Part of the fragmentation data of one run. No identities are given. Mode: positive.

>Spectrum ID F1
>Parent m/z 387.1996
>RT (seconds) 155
|Product m/z|Int.|
|-----|-----|
|85.0661|4|
|146.0947|8|
|161.0817|4|
|172.0769|5|
|176.0727|6|
|178.0860|5|
|200.1372|13|
|214.1404|4|
|219.0866|6|
|248.0914|6|
|263.1115|7|
|264.0870|8|
|265.0909|6|
|300.1674|4|
|327.1037|4|
|385.1679|18|
|385.2192|6|
|387.1974|100|

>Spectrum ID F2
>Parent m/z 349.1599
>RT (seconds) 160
|Product m/z|Int.|
|-----|-----|
|189.0985|13|
|198.0813|13|
|206.0827|24|
|207.0886|24|
|211.1327|15|
|235.0861|74|
|241.0997|18|
|255.1132|16|
|257.1263|65|
|261.0623|30|
|263.0813|59|
|264.0818|20|
|283.1076|63|
|285.1218|71|
|289.1308|14|
|301.1194|31|
|303.1338|100|
|317.1282|33|

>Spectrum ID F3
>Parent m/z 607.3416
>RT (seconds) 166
|Product m/z|Int.|
|-----|-----|
|136.0754|18|
|164.0725|14|
|166.0851|16|
|225.1370|48|
|239.1543|15|
|284.1512|25|
|285.1581|16|
|297.1579|19|
|317.1512|51|
|355.1626|42|
|356.1684|13|
|357.1801|95|
|358.1877|71|
|480.2577|27|
|482.2649|22|
|484.2816|14|
|605.3339|100|
|607.3452|77|

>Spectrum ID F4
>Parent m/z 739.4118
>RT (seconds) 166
|Product m/z|Int.|
|-----|-----|
|123.0765|4|
|166.0859|4|
|173.0919|4|
|192.1029|6|
|199.0997|4|
|201.1239|4|
|205.0967|4|
|209.1057|4|
|221.1395|5|
|250.1067|9|
|251.1097|7|
|259.1522|5|
|308.0884|4|
|593.3507|4|
|614.2786|4|
|736.4153|4|
|737.3719|5|
|739.4085|100|

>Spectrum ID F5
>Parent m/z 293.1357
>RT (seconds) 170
|Product m/z|Int.|
|-----|-----|
|95.0837|28|
|102.0556|20|
|106.0629|23|
|107.0876|17|
|166.0854|50|
|168.1006|19|
|185.1284|21|
|189.0520|23|
|209.0990|18|
|214.1264|27|
|215.1327|19|
|227.1088|18|
|233.1122|66|
|235.1302|21|
|245.1082|20|
|291.1613|19|
|291.2058|18|
|293.1375|100|

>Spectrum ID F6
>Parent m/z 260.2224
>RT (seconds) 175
|Product m/z|Int.|
|-----|-----|
|82.0714|4|
|88.0761|7|
|95.0489|5|
|102.0510|7|
|113.0945|5|
|119.0865|3|
|141.1082|6|
|163.1582|6|
|188.1688|3|
|190.9861|7|
|199.1051|5|
|214.2156|10|
|225.9509|11|
|236.9947|5|
|239.1147|6|
|242.2138|5|
|257.1840|5|
|260.2237|100|

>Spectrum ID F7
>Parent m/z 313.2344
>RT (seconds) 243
|Product m/z|Int.|
|-----|-----|
|84.0788|3|
|86.0981|8|
|112.0752|15|
|121.1228|3|
|132.0467|3|
|139.0526|4|
|141.0681|12|
|141.9756|4|
|142.0748|3|
|169.0618|12|
|183.1217|3|
|197.0633|4|
|210.9215|3|
|212.2337|3|
|227.0693|16|
|228.1075|3|
|240.2278|4|
|313.2363|100|

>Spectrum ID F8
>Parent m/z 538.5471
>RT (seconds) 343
|Product m/z|Int.|
|-----|-----|
|89.0786|3|
|133.1145|3|
|177.1489|2|
|283.3234|100|
|284.3273|16|
|285.3293|2|
|287.2082|1|
|311.3615|4|
|521.5164|5|
|522.5186|1|
|538.5453|1|

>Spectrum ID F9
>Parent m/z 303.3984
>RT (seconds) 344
|Product m/z|Int.|
|-----|-----|
|79.0890|13|
|81.0681|100|
|81.1041|37|
|83.0856|12|
|91.0928|26|
|93.1101|14|
|95.0894|13|
|95.1262|27|
|105.1143|20|
|107.1316|21|
|109.1473|14|
|119.1354|19|
|121.1171|13|
|121.1523|15|
|131.1413|15|
|133.1585|15|
|147.1800|11|
|159.1834|8|

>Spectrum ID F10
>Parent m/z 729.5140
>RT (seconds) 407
|Product m/z|Int.|
|-----|-----|
|199.1692|3|
|200.1723|1|
|227.2009|3|
|228.2041|1|
|339.3257|1|
|529.3357|1|
|557.3651|1|
|725.5629|1|
|726.5695|1|
|729.5137|100|

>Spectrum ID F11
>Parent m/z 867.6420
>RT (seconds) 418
|Product m/z|Int.|
|-----|-----|
|199.1687|18|
|200.1703|2|
|227.2003|100|
|228.2039|14|
|229.2076|2|
|255.2309|17|
|256.2354|3|
|271.2250|1|
|359.2773|2|

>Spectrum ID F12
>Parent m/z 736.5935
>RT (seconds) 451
|Product m/z|Int.|
|-----|-----|
|91.0534|5|
|99.0796|4|
|117.0903|18|
|143.1091|18|
|171.1384|11|
|174.1436|7|
|175.1325|6|
|199.1699|9|
|227.1990|29|
|255.2268|6|
|283.2600|5|
|311.2916|18|
|312.2949|6|
|327.2831|4|
|393.3808|6|
|733.5045|9|
|734.5573|5|
|736.5901|100|

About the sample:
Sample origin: Homo sapiens
Mass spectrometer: maXis
Preparation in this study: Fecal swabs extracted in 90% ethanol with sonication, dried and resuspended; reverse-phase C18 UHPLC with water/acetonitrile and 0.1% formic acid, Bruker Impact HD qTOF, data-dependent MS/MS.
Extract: 90% ethanol
Material: feces (swab extract)
Project: AMG 500 09202016
